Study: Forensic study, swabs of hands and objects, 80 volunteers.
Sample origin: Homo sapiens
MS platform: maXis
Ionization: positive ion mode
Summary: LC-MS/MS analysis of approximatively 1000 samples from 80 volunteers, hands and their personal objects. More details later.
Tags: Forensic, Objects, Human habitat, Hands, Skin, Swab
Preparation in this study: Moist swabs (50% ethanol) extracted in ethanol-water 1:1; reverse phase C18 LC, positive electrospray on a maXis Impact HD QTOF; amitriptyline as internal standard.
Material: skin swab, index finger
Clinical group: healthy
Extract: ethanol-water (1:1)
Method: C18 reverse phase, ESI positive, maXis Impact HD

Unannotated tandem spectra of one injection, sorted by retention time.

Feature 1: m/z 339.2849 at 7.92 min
125.107 [49] / 149.008 [68] / 152.881 [78] / 153.122 [60] / 163.079 [70] / 168.149 [50] / 170.156 [62] / 195.026 [48] / 206.117 [53] / 223.094 [48] / 227.013 [44] / 241.216 [59] / 250.177 [59] / 267.275 [53] / 268.081 [62] / 297.290 [53] / 314.844 [36] / 323.180 [45] / 323.277 [42] / 326.983 [35] / 337.101 [100] / 337.217 [43]

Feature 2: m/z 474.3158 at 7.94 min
97.094 [22] / 109.101 [27] / 120.086 [22] / 133.088 [50] / 135.125 [25] / 166.096 [29] / 177.116 [55] / 217.135 [33] / 222.178 [28] / 225.160 [22] / 306.134 [33] / 309.276 [29] / 313.272 [37] / 351.186 [57] / 397.328 [34] / 418.273 [26] / 463.322 [38] / 464.323 [25] / 471.328 [31] / 471.369 [29] / 472.367 [50] / 474.313 [100]

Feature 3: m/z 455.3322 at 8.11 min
121.097 [4] / 128.951 [4] / 137.143 [3] / 142.094 [4] / 187.142 [3] / 197.152 [3] / 201.161 [4] / 204.146 [4] / 259.124 [4] / 282.275 [4] / 301.057 [3] / 362.163 [4] / 396.191 [4] / 435.365 [4] / 437.360 [4] / 437.389 [4] / 447.960 [3] / 452.520 [6] / 452.655 [3] / 453.339 [6] / 453.421 [4] / 455.334 [100]

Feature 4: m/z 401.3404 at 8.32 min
158.111 [21] / 159.108 [28] / 161.094 [17] / 163.125 [20] / 163.150 [21] / 173.090 [18] / 175.119 [24] / 199.066 [17] / 199.142 [21] / 220.120 [17] / 226.172 [23] / 247.242 [22] / 270.241 [27] / 289.218 [21] / 289.306 [19] / 296.327 [20] / 297.300 [21] / 340.205 [19] / 347.322 [21] / 363.280 [17] / 399.362 [45] / 401.344 [100]

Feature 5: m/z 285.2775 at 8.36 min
81.067 [21] / 97.106 [27] / 113.125 [14] / 117.090 [19] / 125.091 [14] / 139.107 [16] / 139.131 [14] / 151.953 [23] / 164.169 [21] / 192.874 [15] / 201.180 [20] / 201.208 [14] / 209.118 [29] / 211.887 [17] / 215.193 [19] / 216.200 [16] / 230.213 [21] / 240.231 [14] / 241.233 [19] / 243.877 [15] / 266.261 [19] / 285.275 [100]

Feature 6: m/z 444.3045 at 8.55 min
89.062 [33] / 91.079 [29] / 142.094 [39] / 155.098 [38] / 183.115 [30] / 191.181 [39] / 201.065 [31] / 218.204 [42] / 275.230 [31] / 301.278 [35] / 307.176 [38] / 307.664 [30] / 316.153 [31] / 338.345 [31] / 342.099 [35] / 352.400 [34] / 383.348 [39] / 396.260 [42] / 401.349 [38] / 427.261 [32] / 440.239 [30] / 444.307 [100]

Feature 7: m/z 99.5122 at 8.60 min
97.006 [100]

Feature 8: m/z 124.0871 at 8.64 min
107.052 [9] / 124.087 [100]

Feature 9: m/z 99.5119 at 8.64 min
91.506 [30] / 97.008 [28] / 98.007 [38] / 99.509 [100]

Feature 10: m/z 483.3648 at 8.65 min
81.035 [15] / 145.095 [15] / 217.198 [15] / 227.207 [15] / 234.221 [16] / 285.229 [16] / 296.317 [17] / 298.174 [22] / 335.037 [16] / 353.342 [14] / 355.329 [15] / 391.788 [16] / 395.705 [18] / 442.307 [15] / 456.309 [16] / 464.452 [14] / 465.420 [14] / 473.271 [14] / 481.246 [20] / 481.282 [35] / 481.357 [31] / 483.371 [100]

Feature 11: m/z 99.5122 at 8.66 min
88.504 [87] / 99.511 [100]

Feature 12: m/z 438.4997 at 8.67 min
129.048 [6] / 139.070 [6] / 154.112 [6] / 155.115 [6] / 159.112 [7] / 168.851 [6] / 171.074 [7] / 173.132 [6] / 176.061 [9] / 186.134 [6] / 209.138 [6] / 225.165 [6] / 228.741 [7] / 247.042 [7] / 284.316 [8] / 394.254 [7] / 396.379 [6] / 423.382 [7] / 436.232 [8] / 436.319 [7] / 436.352 [10] / 438.504 [100]

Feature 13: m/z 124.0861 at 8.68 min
123.088 [6] / 123.965 [8] / 124.038 [10] / 124.086 [100]

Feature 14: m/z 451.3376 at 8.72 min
99.126 [11] / 133.086 [15] / 150.092 [9] / 166.091 [10] / 183.055 [9] / 213.214 [10] / 215.120 [13] / 223.115 [12] / 226.222 [11] / 231.167 [10] / 244.835 [11] / 247.085 [11] / 282.282 [9] / 307.200 [12] / 332.893 [11] / 348.315 [10] / 360.715 [10] / 381.244 [13] / 415.379 [11] / 417.314 [13] / 431.359 [9] / 451.342 [100]

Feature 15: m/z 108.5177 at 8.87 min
81.932 [52] / 98.512 [100] / 98.962 [49] / 99.469 [38] / 100.506 [62] / 108.518 [72]

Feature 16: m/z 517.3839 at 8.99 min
85.025 [13] / 85.100 [14] / 95.092 [12] / 133.090 [11] / 136.041 [11] / 168.136 [10] / 177.125 [13] / 192.135 [12] / 233.114 [77] / 234.117 [29] / 235.118 [16] / 265.247 [11] / 276.842 [12] / 327.252 [12] / 328.166 [13] / 368.054 [14] / 375.117 [12] / 392.229 [14] / 508.706 [10] / 515.350 [31] / 515.421 [32] / 517.385 [100]

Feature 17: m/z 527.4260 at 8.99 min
103.077 [20] / 113.054 [18] / 167.114 [22] / 168.105 [20] / 187.150 [19] / 191.813 [18] / 213.165 [21] / 225.219 [16] / 261.145 [19] / 286.284 [20] / 331.173 [19] / 360.187 [16] / 402.201 [19] / 458.321 [17] / 461.350 [17] / 480.677 [17] / 482.841 [22] / 524.328 [20] / 525.333 [23] / 525.406 [38] / 525.804 [15] / 527.430 [100]

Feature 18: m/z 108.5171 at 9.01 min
81.165 [100]

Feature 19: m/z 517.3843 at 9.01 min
87.955 [14] / 101.066 [13] / 125.129 [16] / 169.045 [17] / 215.176 [16] / 227.195 [14] / 231.135 [13] / 232.115 [13] / 233.112 [73] / 234.113 [15] / 234.136 [32] / 235.130 [35] / 249.156 [17] / 259.163 [16] / 271.097 [20] / 363.045 [20] / 460.412 [13] / 477.315 [13] / 501.389 [13] / 515.360 [24] / 515.419 [13] / 517.388 [100]

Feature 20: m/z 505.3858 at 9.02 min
108.092 [25] / 127.152 [24] / 151.082 [20] / 166.091 [28] / 194.160 [19] / 198.988 [23] / 209.009 [19] / 251.272 [18] / 270.235 [20] / 278.203 [19] / 278.226 [18] / 321.007 [18] / 335.222 [19] / 347.782 [19] / 435.357 [23] / 445.344 [20] / 445.390 [20] / 496.376 [18] / 502.352 [22] / 503.278 [18] / 503.452 [18] / 505.385 [100]

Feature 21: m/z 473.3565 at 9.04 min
97.065 [21] / 116.054 [20] / 151.099 [23] / 160.989 [24] / 171.015 [20] / 181.137 [23] / 191.105 [23] / 200.944 [19] / 235.031 [21] / 239.108 [19] / 282.135 [20] / 295.089 [18] / 379.739 [19] / 390.349 [20] / 430.380 [19] / 431.367 [31] / 462.298 [18] / 465.685 [19] / 471.319 [38] / 471.338 [19] / 471.349 [33] / 473.360 [100]

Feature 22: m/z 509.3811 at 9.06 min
90.974 [33] / 103.025 [36] / 162.985 [29] / 221.112 [43] / 235.235 [30] / 241.073 [29] / 262.241 [29] / 285.232 [29] / 368.283 [29] / 387.217 [39] / 389.238 [39] / 397.308 [33] / 441.297 [33] / 442.323 [33] / 466.367 [33] / 469.352 [30] / 490.491 [32] / 491.453 [30] / 501.330 [32] / 507.316 [30] / 507.390 [51] / 509.373 [100]

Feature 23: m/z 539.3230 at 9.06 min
128.112 [20] / 135.109 [20] / 138.120 [20] / 149.109 [20] / 175.123 [20] / 177.117 [23] / 209.107 [25] / 223.123 [20] / 241.283 [20] / 242.226 [22] / 281.270 [28] / 322.265 [24] / 366.242 [21] / 395.483 [21] / 441.203 [20] / 497.279 [50] / 498.270 [22] / 516.370 [28] / 536.398 [34] / 536.512 [27] / 537.411 [28] / 539.325 [100]

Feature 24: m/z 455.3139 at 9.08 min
101.093 [23] / 114.136 [22] / 131.066 [18] / 151.082 [17] / 155.109 [16] / 164.109 [19] / 185.124 [23] / 202.986 [16] / 234.033 [21] / 265.244 [17] / 268.305 [16] / 339.179 [17] / 361.210 [16] / 390.809 [28] / 415.221 [21] / 426.747 [23] / 434.776 [20] / 439.374 [17] / 453.286 [18] / 453.362 [29] / 453.516 [19] / 455.314 [100]

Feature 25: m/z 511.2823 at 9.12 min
133.085 [11] / 142.938 [100] / 143.939 [10] / 155.098 [9] / 175.154 [9] / 188.160 [10] / 223.994 [10] / 247.092 [9] / 254.241 [9] / 263.095 [9] / 298.339 [11] / 426.776 [10] / 439.272 [10] / 464.279 [9] / 465.379 [9] / 469.321 [9] / 479.766 [9] / 494.494 [10] / 508.564 [12] / 509.383 [9] / 509.448 [10] / 511.278 [30]

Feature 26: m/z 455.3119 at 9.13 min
109.098 [16] / 137.132 [30] / 138.131 [19] / 159.115 [16] / 163.148 [16] / 173.133 [26] / 203.180 [16] / 205.196 [34] / 303.286 [24] / 307.117 [20] / 326.292 [20] / 359.813 [17] / 393.201 [19] / 393.358 [31] / 393.391 [19] / 411.325 [16] / 415.261 [16] / 415.314 [18] / 435.418 [17] / 452.517 [21] / 453.370 [37] / 455.315 [100]

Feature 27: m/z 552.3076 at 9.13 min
142.939 [100] / 193.084 [17] / 204.954 [16] / 255.243 [17] / 268.927 [14] / 302.297 [19] / 311.262 [14] / 318.923 [18] / 395.369 [14] / 413.424 [13] / 458.808 [15] / 511.183 [14] / 511.277 [82] / 512.284 [62] / 529.293 [25] / 529.502 [16] / 537.975 [20] / 543.360 [15] / 549.410 [20] / 549.420 [23] / 550.416 [27] / 550.617 [35]

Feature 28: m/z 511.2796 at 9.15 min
140.070 [22] / 142.937 [100] / 144.946 [32] / 147.072 [24] / 161.102 [19] / 181.116 [27] / 189.160 [23] / 203.180 [100] / 231.200 [25] / 236.181 [21] / 241.206 [26] / 254.252 [67] / 262.808 [32] / 263.195 [40] / 329.172 [23] / 376.168 [24] / 393.340 [20] / 468.404 [20] / 469.335 [54] / 472.055 [22] / 509.521 [22] / 511.286 [25]

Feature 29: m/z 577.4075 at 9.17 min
109.100 [14] / 142.942 [14] / 164.810 [13] / 164.919 [40] / 165.922 [12] / 195.095 [18] / 210.929 [16] / 252.269 [14] / 267.170 [12] / 269.166 [13] / 270.243 [14] / 280.256 [13] / 347.208 [13] / 438.274 [15] / 461.346 [13] / 467.367 [22] / 562.496 [13] / 562.528 [14] / 574.371 [14] / 574.405 [15] / 575.423 [24] / 577.413 [100]

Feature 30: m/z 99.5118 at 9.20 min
88.007 [100] / 89.002 [94] / 96.014 [60] / 98.009 [47]

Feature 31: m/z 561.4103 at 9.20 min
86.106 [6] / 96.016 [8] / 119.084 [6] / 159.981 [6] / 202.157 [6] / 216.917 [7] / 255.153 [10] / 262.257 [7] / 263.272 [7] / 273.195 [6] / 282.280 [7] / 377.318 [6] / 387.237 [7] / 410.942 [7] / 517.405 [6] / 528.967 [8] / 540.991 [7] / 543.486 [6] / 559.379 [12] / 559.415 [18] / 559.508 [16] / 561.414 [100]

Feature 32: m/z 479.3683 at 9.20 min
114.932 [12] / 158.965 [11] / 170.109 [13] / 171.142 [9] / 172.111 [12] / 178.220 [11] / 179.006 [15] / 183.082 [14] / 226.952 [9] / 263.230 [10] / 305.947 [11] / 323.140 [10] / 351.241 [14] / 406.894 [11] / 439.142 [13] / 460.436 [11] / 476.398 [11] / 477.253 [9] / 477.307 [11] / 477.335 [11] / 477.670 [10] / 479.368 [100]

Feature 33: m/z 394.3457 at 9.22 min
133.080 [9] / 162.906 [7] / 171.108 [8] / 172.980 [7] / 173.116 [6] / 199.018 [6] / 204.092 [8] / 215.126 [7] / 226.958 [5] / 238.294 [6] / 239.089 [5] / 241.184 [5] / 256.956 [7] / 299.356 [7] / 322.258 [7] / 323.250 [8] / 349.229 [6] / 360.255 [5] / 379.293 [4] / 392.142 [4] / 392.379 [4] / 394.345 [100]

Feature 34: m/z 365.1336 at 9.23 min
123.049 [28] / 124.877 [34] / 141.968 [29] / 158.962 [32] / 161.036 [35] / 161.132 [22] / 168.033 [25] / 203.176 [27] / 206.876 [17] / 226.940 [17] / 242.142 [22] / 247.173 [21] / 280.262 [15] / 298.847 [20] / 305.172 [27] / 307.141 [21] / 322.929 [15] / 323.190 [17] / 341.342 [16] / 357.953 [22] / 363.219 [14] / 365.131 [100]

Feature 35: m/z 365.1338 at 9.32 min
89.064 [69] / 90.984 [99] / 114.128 [63] / 158.967 [59] / 179.083 [67] / 183.098 [74] / 198.099 [64] / 207.139 [100] / 226.954 [64] / 239.231 [59] / 246.105 [71] / 252.884 [99] / 254.169 [93] / 268.077 [58] / 293.166 [67] / 319.083 [73] / 325.342 [49] / 332.241 [58] / 347.029 [75] / 347.315 [53] / 355.730 [93] / 363.227 [62]

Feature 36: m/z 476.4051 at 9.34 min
117.062 [75] / 168.054 [51] / 187.017 [73] / 196.146 [56] / 197.149 [67] / 205.025 [56] / 267.330 [65] / 269.828 [88] / 269.956 [62] / 297.752 [64] / 315.803 [54] / 319.261 [55] / 398.224 [85] / 433.290 [62] / 438.153 [53] / 438.278 [74] / 438.952 [71] / 459.269 [55] / 472.212 [73] / 473.355 [72] / 474.342 [52] / 476.400 [100]

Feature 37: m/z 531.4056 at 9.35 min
104.916 [34] / 104.999 [65] / 111.115 [40] / 113.130 [37] / 143.014 [80] / 158.969 [33] / 199.212 [39] / 226.944 [36] / 244.816 [31] / 245.202 [34] / 249.275 [51] / 268.169 [33] / 291.199 [34] / 308.848 [37] / 347.211 [30] / 347.952 [31] / 404.260 [31] / 488.835 [35] / 496.216 [53] / 515.432 [37] / 529.400 [38] / 531.402 [100]

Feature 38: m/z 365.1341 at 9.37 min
81.079 [17] / 82.961 [22] / 127.145 [21] / 133.088 [23] / 140.068 [19] / 151.097 [24] / 158.962 [20] / 166.050 [14] / 193.037 [18] / 226.954 [32] / 227.207 [19] / 252.888 [24] / 255.204 [19] / 258.051 [15] / 284.297 [15] / 291.162 [21] / 307.277 [25] / 321.834 [15] / 333.162 [16] / 363.185 [17] / 363.220 [20] / 365.134 [100]

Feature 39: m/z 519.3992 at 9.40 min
130.157 [7] / 206.871 [7] / 238.264 [6] / 249.746 [9] / 250.241 [6] / 252.272 [7] / 263.162 [100] / 264.165 [30] / 264.197 [7] / 267.102 [7] / 270.316 [9] / 275.302 [6] / 393.312 [5] / 393.360 [6] / 396.445 [8] / 437.067 [7] / 450.320 [7] / 451.012 [6] / 472.290 [8] / 517.370 [7] / 517.487 [8] / 519.400 [96]

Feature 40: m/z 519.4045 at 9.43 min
83.013 [20] / 137.110 [21] / 177.121 [17] / 186.881 [22] / 200.767 [26] / 223.056 [18] / 250.237 [20] / 256.964 [17] / 263.162 [100] / 264.277 [21] / 293.089 [29] / 304.181 [21] / 311.214 [20] / 314.023 [18] / 450.397 [17] / 482.297 [18] / 503.493 [24] / 504.485 [19] / 516.489 [27] / 517.289 [18] / 517.368 [28] / 519.403 [82]

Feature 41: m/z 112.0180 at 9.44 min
100.011 [100] / 109.020 [69]

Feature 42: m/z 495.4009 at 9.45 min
121.108 [12] / 155.064 [14] / 155.086 [13] / 158.121 [12] / 185.168 [18] / 187.050 [17] / 209.119 [15] / 210.114 [17] / 211.136 [11] / 216.920 [14] / 225.121 [14] / 226.961 [17] / 290.983 [20] / 292.113 [12] / 295.185 [12] / 297.084 [13] / 321.831 [12] / 336.793 [12] / 475.423 [12] / 477.245 [12] / 493.383 [28] / 495.401 [100]

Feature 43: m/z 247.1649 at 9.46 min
80.951 [47] / 90.975 [42] / 107.966 [30] / 124.085 [100] / 125.942 [29] / 136.966 [43] / 162.073 [46] / 164.917 [33] / 165.106 [28] / 189.111 [23] / 190.148 [20] / 231.988 [43]

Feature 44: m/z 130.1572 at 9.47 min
82.045 [11] / 84.045 [9] / 87.016 [10] / 102.014 [8] / 111.013 [10] / 116.969 [9] / 130.157 [100]

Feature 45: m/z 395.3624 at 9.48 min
107.089 [25] / 109.108 [33] / 122.946 [27] / 145.102 [33] / 171.121 [33] / 175.160 [26] / 191.062 [25] / 201.166 [29] / 207.214 [35] / 213.220 [26] / 214.164 [25] / 217.183 [33] / 226.944 [36] / 241.051 [34] / 241.181 [28] / 254.188 [26] / 287.277 [25] / 301.290 [30] / 327.302 [29] / 329.200 [25] / 393.232 [35] / 395.357 [100]

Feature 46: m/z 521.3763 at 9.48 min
107.963 [25] / 123.111 [28] / 127.113 [31] / 135.129 [28] / 155.135 [25] / 176.214 [33] / 189.934 [26] / 254.198 [28] / 327.261 [26] / 331.867 [24] / 352.819 [27] / 356.206 [27] / 409.718 [35] / 421.331 [27] / 463.405 [30] / 483.360 [26] / 484.353 [33] / 485.370 [31] / 487.455 [32] / 504.486 [32] / 519.396 [46] / 521.382 [100]

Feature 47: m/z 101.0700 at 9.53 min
87.886 [20] / 89.006 [24] / 101.072 [100]

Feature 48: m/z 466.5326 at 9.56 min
95.079 [13] / 118.086 [12] / 185.092 [12] / 209.945 [11] / 225.942 [11] / 226.213 [19] / 227.223 [19] / 244.232 [10] / 254.254 [10] / 261.123 [11] / 265.102 [12] / 277.100 [15] / 284.817 [13] / 297.290 [10] / 298.340 [12] / 331.952 [10] / 339.140 [10] / 385.389 [12] / 396.014 [10] / 400.315 [12] / 421.700 [10] / 466.538 [100]

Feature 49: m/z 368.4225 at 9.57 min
90.978 [21] / 131.063 [13] / 132.991 [12] / 134.154 [14] / 142.167 [12] / 166.108 [17] / 170.991 [16] / 181.956 [14] / 184.875 [27] / 197.856 [14] / 208.030 [19] / 218.912 [14] / 243.930 [16] / 268.259 [35] / 311.150 [12] / 311.206 [15] / 317.689 [12] / 324.333 [27] / 324.403 [20] / 325.316 [21] / 366.127 [16] / 368.423 [100]

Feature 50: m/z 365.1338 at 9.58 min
82.081 [27] / 90.975 [32] / 117.097 [18] / 133.094 [23] / 136.912 [16] / 151.092 [22] / 158.965 [31] / 163.000 [18] / 177.157 [20] / 184.890 [20] / 188.998 [17] / 204.010 [22] / 216.914 [16] / 226.949 [42] / 273.159 [18] / 295.158 [15] / 331.136 [14] / 347.281 [27] / 359.222 [17] / 363.183 [17] / 363.264 [19] / 365.131 [100]

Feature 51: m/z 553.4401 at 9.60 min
125.091 [11] / 168.030 [11] / 211.994 [10] / 216.924 [10] / 220.937 [13] / 264.255 [17] / 271.228 [10] / 297.162 [12] / 312.920 [12] / 337.935 [11] / 420.866 [11] / 481.248 [10] / 485.352 [12] / 507.017 [12] / 536.509 [17] / 537.506 [11] / 550.436 [10] / 550.628 [21] / 550.907 [10] / 551.441 [10] / 551.626 [23] / 553.443 [100]

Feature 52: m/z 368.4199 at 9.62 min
144.818 [34] / 158.964 [32] / 177.054 [30] / 199.027 [41] / 200.961 [38] / 203.040 [30] / 208.860 [39] / 233.018 [36] / 233.088 [36] / 252.875 [36] / 253.875 [35] / 255.213 [32] / 268.280 [39] / 275.926 [37] / 324.324 [100] / 330.254 [38] / 336.242 [30] / 346.326 [33] / 346.715 [36] / 351.260 [30] / 353.723 [30] / 354.883 [35]

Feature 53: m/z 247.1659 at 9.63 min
80.947 [100] / 90.980 [48] / 107.057 [53] / 124.026 [54] / 124.084 [88] / 125.086 [41] / 133.967 [45] / 148.086 [62] / 160.953 [31] / 163.862 [7] / 165.116 [22] / 166.103 [83] / 181.970 [56] / 189.127 [82] / 219.124 [29] / 221.065 [32] / 222.993 [38]

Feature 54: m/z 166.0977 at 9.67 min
84.040 [5] / 108.901 [25] / 124.083 [50] / 125.077 [50] / 141.079 [55] / 148.079 [34] / 149.090 [42] / 166.100 [100]

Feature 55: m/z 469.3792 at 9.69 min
128.142 [23] / 139.143 [22] / 172.114 [23] / 173.111 [29] / 191.103 [24] / 287.181 [26] / 299.346 [20] / 300.868 [19] / 316.864 [27] / 329.013 [24] / 347.923 [20] / 352.159 [22] / 361.120 [21] / 367.151 [32] / 412.193 [26] / 435.287 [19] / 438.286 [23] / 449.477 [21] / 466.539 [59] / 467.399 [22] / 467.531 [100] / 469.373 [87]

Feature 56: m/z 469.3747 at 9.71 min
172.116 [12] / 187.112 [14] / 205.783 [11] / 267.154 [15] / 268.960 [13] / 271.106 [17] / 287.171 [13] / 288.184 [15] / 297.341 [21] / 298.342 [13] / 300.279 [14] / 328.299 [17] / 336.920 [10] / 349.340 [14] / 411.237 [12] / 422.352 [16] / 466.355 [10] / 466.441 [13] / 466.534 [19] / 467.274 [13] / 467.535 [65] / 469.374 [100]

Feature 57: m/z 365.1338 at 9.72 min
90.978 [20] / 158.961 [15] / 169.102 [15] / 219.033 [15] / 226.950 [18] / 227.948 [14] / 243.108 [18] / 244.092 [19] / 244.884 [17] / 253.751 [7] / 254.877 [7] / 297.275 [14] / 307.148 [18] / 308.170 [10] / 308.285 [12] / 315.291 [7] / 336.877 [10] / 347.322 [15] / 363.178 [19] / 363.206 [19] / 363.254 [25] / 365.136 [100]

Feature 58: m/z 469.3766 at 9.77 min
116.047 [61] / 200.958 [34] / 241.076 [7] / 243.263 [14] / 286.900 [4] / 287.160 [20] / 287.193 [31] / 298.353 [27] / 336.928 [20] / 369.765 [34] / 404.109 [16] / 421.230 [20] / 450.725 [26] / 451.413 [17] / 457.817 [7] / 466.394 [31] / 466.543 [38] / 467.236 [17] / 467.537 [73] / 469.377 [100]

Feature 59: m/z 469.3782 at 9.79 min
172.108 [20] / 172.127 [18] / 205.116 [13] / 214.238 [29] / 243.937 [19] / 268.253 [22] / 287.170 [16] / 289.235 [29] / 335.313 [21] / 398.398 [15] / 399.216 [15] / 410.057 [6] / 424.852 [10] / 451.354 [15] / 466.377 [15] / 466.537 [35] / 467.188 [15] / 467.340 [19] / 467.429 [17] / 467.463 [19] / 467.540 [28] / 469.383 [100]

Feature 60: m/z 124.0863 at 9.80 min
90.118 [8] / 124.088 [100]

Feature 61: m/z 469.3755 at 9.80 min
103.033 [16] / 216.923 [17] / 242.279 [13] / 248.103 [18] / 268.084 [13] / 274.818 [15] / 287.180 [17] / 287.237 [16] / 287.736 [11] / 298.353 [14] / 421.230 [13] / 422.345 [20] / 424.406 [16] / 425.874 [22] / 428.096 [15] / 438.936 [17] / 466.534 [18] / 467.322 [13] / 467.361 [18] / 467.447 [14] / 467.537 [35] / 469.381 [100]

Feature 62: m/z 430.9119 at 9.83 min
89.060 [34] / 90.974 [37] / 158.965 [88] / 181.952 [32] / 207.091 [29] / 216.920 [29] / 225.974 [25] / 226.952 [100] / 227.000 [33] / 227.948 [31] / 289.735 [46] / 294.930 [55] / 309.277 [25] / 311.318 [33] / 318.054 [25] / 362.930 [30] / 365.119 [32] / 365.222 [42] / 428.309 [32] / 429.311 [41] / 429.350 [35] / 429.396 [26]

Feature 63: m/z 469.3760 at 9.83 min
111.113 [19] / 116.047 [24] / 128.142 [25] / 137.059 [24] / 171.015 [19] / 172.115 [21] / 196.979 [20] / 200.946 [28] / 214.243 [23] / 216.905 [21] / 235.839 [25] / 258.006 [19] / 265.963 [24] / 287.173 [25] / 446.522 [20] / 449.442 [21] / 464.429 [21] / 466.470 [24] / 466.535 [55] / 467.274 [20] / 467.540 [60] / 469.377 [100]
